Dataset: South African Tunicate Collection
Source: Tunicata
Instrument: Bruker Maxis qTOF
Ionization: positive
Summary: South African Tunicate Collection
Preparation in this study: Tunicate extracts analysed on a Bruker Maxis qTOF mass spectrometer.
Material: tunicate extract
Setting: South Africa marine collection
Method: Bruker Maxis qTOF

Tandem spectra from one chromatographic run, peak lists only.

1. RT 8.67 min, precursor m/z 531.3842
strong (>30%): 531.385
medium (5-30%): 104.108 125.004 138.117 144.137 166.084 166.131 184.075 193.200 204.148 311.199 311.258 312.260 321.107 321.236 529.340
weak (<5%): 261.111 296.266 307.258 312.188 529.388

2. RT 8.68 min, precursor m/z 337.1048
strong (>30%): 337.105
medium (5-30%): 168.101 280.165 314.241 317.282 335.190 335.255 335.301
weak (<5%): 138.066 183.064 223.088 240.186 293.178 319.193 319.259 335.144

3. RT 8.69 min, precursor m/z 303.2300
strong (>30%): 301.218 303.228
medium (5-30%): 93.068 96.966 97.102 105.068 107.070 107.088 119.085 120.100 121.099 131.080 133.108 143.086 145.100 147.112 149.097 161.100 171.123 175.145 183.116 185.133 205.196 219.140 233.154 245.195 247.175 247.240 261.192 277.091 280.165 285.222 290.217 301.142

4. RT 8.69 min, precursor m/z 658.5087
strong (>30%): 184.076 210.038 311.252 342.090 388.247 513.400 641.487 642.472 658.510
medium (5-30%): 133.083 192.039 213.971 221.149 227.067 259.180 306.676 317.234 342.298 345.279 347.260 349.168 351.148 378.235 433.240 463.657 601.342 638.498

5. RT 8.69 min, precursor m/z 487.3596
strong (>30%): 487.359
medium (5-30%): 123.118 184.067 209.184 221.146 267.232 379.273 397.301 417.233 433.218 485.111 485.310

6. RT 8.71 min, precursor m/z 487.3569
strong (>30%): 487.358
medium (5-30%): 145.099 245.185 250.223 267.232 281.192 341.191 485.325
weak (<5%): 150.091 263.199 281.250 301.179 311.245 337.169 379.265 443.288 467.405

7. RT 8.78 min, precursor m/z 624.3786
strong (>30%): 184.075 211.052 311.258 337.106 460.303 592.350 624.380
medium (5-30%): 148.062 162.077 194.051 195.062 210.042 261.108 312.265 324.269 324.323 327.187 333.164 333.240 335.166 338.107 343.093 344.098 363.201 385.311 398.334 410.321 412.342 461.307 531.371 565.863 593.352 594.356 621.446 622.399 622.438

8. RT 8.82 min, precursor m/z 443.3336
strong (>30%): 443.334
weak (<5%): 123.083 149.132 184.072 192.123 193.201 209.193 214.124 215.108 223.200 233.183 233.210 234.193 237.223 245.184 251.195 277.109 301.211 319.143 340.677 341.024 381.292 423.232 423.308 441.276 441.346

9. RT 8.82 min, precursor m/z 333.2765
strong (>30%): 333.276
medium (5-30%): 84.955 105.034 145.100 149.059 151.099 159.125 165.088 175.148 201.026 289.729 290.275 293.190 293.240 331.227 331.258
weak (<5%): 173.096 313.279 317.293 318.250

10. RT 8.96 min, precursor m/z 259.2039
strong (>30%): 259.205
medium (5-30%): 131.078 135.083 147.117 151.076 155.082 157.103 165.163 173.094 175.147 181.093 203.145 243.172 250.314 256.264 257.152 257.193 257.266
weak (<5%): 191.149

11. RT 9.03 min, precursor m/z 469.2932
strong (>30%): 237.221 469.295
medium (5-30%): 139.148 149.132 177.092 195.057 231.171 233.073 235.203 241.157 245.116 251.176 259.202 282.176 311.172 325.269 343.224 389.754 421.369 422.363 422.848 467.175 467.276 467.315 467.369
weak (<5%): 111.078 233.188 421.322

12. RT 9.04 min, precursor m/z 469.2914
strong (>30%): 237.222
medium (5-30%): 233.076 259.201 260.208 421.364 467.315 469.295
weak (<5%): 107.088 111.081 149.140 185.088 194.049 194.960 203.072 211.211 231.170 232.175 235.152 235.206 268.283 343.220 365.232 367.194 403.361 422.374 439.343 454.343 467.371

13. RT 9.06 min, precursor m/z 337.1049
strong (>30%): 337.106
medium (5-30%): 184.073 195.094 224.128 321.309 335.293
weak (<5%): 136.119 237.228 293.177 295.199 303.282 317.288 325.768 335.134 335.180 335.252

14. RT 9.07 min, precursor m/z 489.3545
strong (>30%): 237.220 238.226 251.238 252.241 489.356
medium (5-30%): 107.090 111.083 139.115 147.095 167.145 184.076 223.093 233.186 233.227 239.200 250.221 253.212 254.222 256.265 259.198 332.754 447.282
weak (<5%): 151.145 209.188 239.233 257.151 443.340 451.326 487.302

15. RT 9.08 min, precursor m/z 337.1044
strong (>30%): 337.106
medium (5-30%): 293.176 321.316
weak (<5%): 109.094 153.057 184.086 193.198 224.131 293.255 297.220 303.304 319.191 319.258 335.180 335.296

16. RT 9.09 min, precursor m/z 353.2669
strong (>30%): 338.342 353.267
medium (5-30%): 107.085 121.098 139.848 147.119 155.109 184.073 191.176 213.130 237.235 240.229 254.243 303.313 304.302 313.293 314.292 319.302 321.316 331.304 332.301 333.279 334.273 335.293 338.399 341.254 351.235
weak (<5%): 100.074 114.090 151.153 152.111 221.162 313.211 315.230 331.198 333.305

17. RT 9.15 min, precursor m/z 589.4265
strong (>30%): 589.426
medium (5-30%): 104.104 119.088 137.107 168.069 180.226 184.075 212.058 217.179 245.196 249.163 281.228 304.242 311.257 321.236 327.222 329.169 333.168 337.102 337.269 343.200 351.245 353.270 392.259 393.341 411.360 412.369 429.366 454.385 587.396

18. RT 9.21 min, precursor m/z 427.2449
strong (>30%): 425.288
medium (5-30%): 147.050 155.178 157.097 175.147 191.966 197.227 198.231 213.217 218.127 313.267 341.878 381.322 384.326 391.340 407.290 407.343 420.308 424.320 427.245
weak (<5%): 209.132 221.131 227.145 389.314 425.222

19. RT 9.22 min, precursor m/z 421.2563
strong (>30%): 421.256
medium (5-30%): 153.056
weak (<5%): 107.051 109.067 124.998 125.060 127.113 133.064 135.045 135.121 167.103 171.062 171.138 176.996 177.167 189.015 197.134 309.128 323.943 361.229 362.227 365.183 418.295 419.299

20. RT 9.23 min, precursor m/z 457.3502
strong (>30%): 457.349
medium (5-30%): 155.104 185.079 209.190 235.232 251.235 252.242 317.252 353.238 414.225

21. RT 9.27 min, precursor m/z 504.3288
strong (>30%): 251.237 252.241
medium (5-30%): 184.072 504.330
weak (<5%): 109.102 125.103 168.080 182.170 210.200 229.057 230.040 231.058 236.132 251.142 251.200 253.138 253.212 253.241 253.271 259.215 267.228 273.221 333.188 378.250 444.317 448.347 502.314 502.380

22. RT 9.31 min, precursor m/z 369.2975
strong (>30%): 369.298
medium (5-30%): 113.050 124.997 151.113 184.074 185.074 213.093 355.295 360.284 360.795 367.310
weak (<5%): 264.273 327.242 349.305 355.066 367.148 367.353

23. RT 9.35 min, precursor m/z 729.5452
strong (>30%): 184.074 418.292 729.548
medium (5-30%): 124.945 125.004 173.141 174.857 185.076 196.072 266.178 325.271 335.223 336.219 337.105 338.110 413.267 416.270 419.291 421.255 423.256 427.258 491.260 507.313 524.336 726.466 727.440
weak (<5%): 385.245

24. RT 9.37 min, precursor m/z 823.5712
strong (>30%): 184.074 823.569
medium (5-30%): 185.079 186.076 360.297 454.194 533.341 550.284 721.590 820.687 821.513 821.677
weak (<5%): 573.464

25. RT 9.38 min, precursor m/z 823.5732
strong (>30%): 184.074 823.578
medium (5-30%): 104.106 168.079 185.078 505.337 645.497 821.669
weak (<5%): 79.896 124.999 186.079 231.113 430.109 445.310 496.309 507.299 509.328 575.508 577.508 635.470 771.130 786.452 806.598 819.622

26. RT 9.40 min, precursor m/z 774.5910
strong (>30%): 184.074
medium (5-30%): 168.081 171.119 185.077 191.149 241.136 307.253 325.276 337.105 414.261 465.308 545.619 743.560 743.613 774.594
weak (<5%): 313.270 361.239 591.530

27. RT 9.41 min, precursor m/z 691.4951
strong (>30%): 691.497
medium (5-30%): 177.131 184.075 302.120 418.288 568.620 688.471 688.542 689.419
weak (<5%): 124.999 249.153 337.101 689.329

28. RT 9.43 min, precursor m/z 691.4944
strong (>30%): 691.495
medium (5-30%): 164.017 184.074 337.108 413.262 504.767 605.410 688.551 689.436
weak (<5%): 229.060 333.167 353.252 379.234 418.292 464.310 688.418 688.461

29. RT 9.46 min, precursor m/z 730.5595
strong (>30%): 184.074 728.515
medium (5-30%): 125.000 157.107 185.076 186.075 333.157 337.102 338.110 380.328 391.281 431.289 491.082 711.527 719.279 727.496 730.560
weak (<5%): 177.111

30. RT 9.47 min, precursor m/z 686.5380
strong (>30%): 184.073 686.540
medium (5-30%): 151.073 168.076 177.109 261.114 295.153 317.196 318.166 323.103 333.166 353.289 365.132 369.249 375.262 378.189 430.280 435.283 459.299 495.304 526.353 547.469 586.563 669.523

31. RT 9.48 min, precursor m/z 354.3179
strong (>30%): 313.294 331.303 354.322
medium (5-30%): 97.046 99.065 113.077 115.056 131.088 143.091 147.084 184.079 267.267 295.283 296.290 299.157 314.286 322.760 332.307 333.307

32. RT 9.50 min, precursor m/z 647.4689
strong (>30%): 647.470
medium (5-30%): 184.074 337.104
weak (<5%): 137.014 185.074 196.172 217.092 225.037 333.173 334.167 335.182 338.106 361.300 365.140 382.128 387.292 561.384 644.461 644.586 645.419

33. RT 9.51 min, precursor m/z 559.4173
strong (>30%): 559.417
medium (5-30%): 162.072 271.154 279.096 313.282 356.065 373.112 377.237 430.295 462.925 548.778 557.317 557.410

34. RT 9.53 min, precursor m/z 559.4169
strong (>30%): 559.419
medium (5-30%): 337.103
weak (<5%): 152.046 184.071 211.057 297.236 307.272 333.175 356.075 357.066 372.106 501.321 557.337

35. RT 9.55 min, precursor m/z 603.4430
strong (>30%): 603.445
medium (5-30%): 246.149 370.202 430.210 482.326 542.347 543.330
weak (<5%): 146.072 150.125 200.147 201.129 203.144 204.070 217.127 220.136 228.138 229.119 247.133 247.153 256.130 274.141 276.195 292.159 319.182 321.206 339.279 348.220 349.221 365.142 378.200 449.839 486.306 599.839 600.495

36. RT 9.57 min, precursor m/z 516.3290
strong (>30%): 516.330
medium (5-30%): 184.073 202.124 248.127 344.182 404.202
weak (<5%): 77.026 107.051 119.049 172.081 174.126 175.111 176.114 186.093 193.092 203.111 220.132 229.055 230.118 230.153 246.147 249.134 266.140 275.161 301.160 310.978 317.166 345.189 347.795 400.248 456.307 457.311 458.305 513.350 513.766 514.379

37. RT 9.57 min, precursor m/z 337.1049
strong (>30%): 337.106
medium (5-30%): 179.102 294.242 335.225
weak (<5%): 95.084 177.166 257.242 303.230 303.301 321.324 335.184 335.289

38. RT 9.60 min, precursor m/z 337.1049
strong (>30%): 337.105
medium (5-30%): 293.178 303.232 335.181 335.215 335.248 335.287
weak (<5%): 125.093 303.306 317.286 321.309

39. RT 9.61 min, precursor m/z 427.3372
strong (>30%): 427.341
medium (5-30%): 121.098 133.053 134.099 149.979 159.087 166.083 175.149 176.108 184.071 194.115 195.115 208.134 222.116 235.154 287.204 407.320 425.298 425.374
weak (<5%): 197.125 424.298 425.216 425.328

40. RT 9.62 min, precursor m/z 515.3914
strong (>30%): 515.390
medium (5-30%): 184.076 202.121 229.057 239.236 257.249 258.256 512.433
weak (<5%): 175.114 184.115 186.071 202.054 230.060 240.245 251.096 265.257 266.142 275.261 329.255 344.186 437.341 456.301 471.366 513.319 513.363 513.378
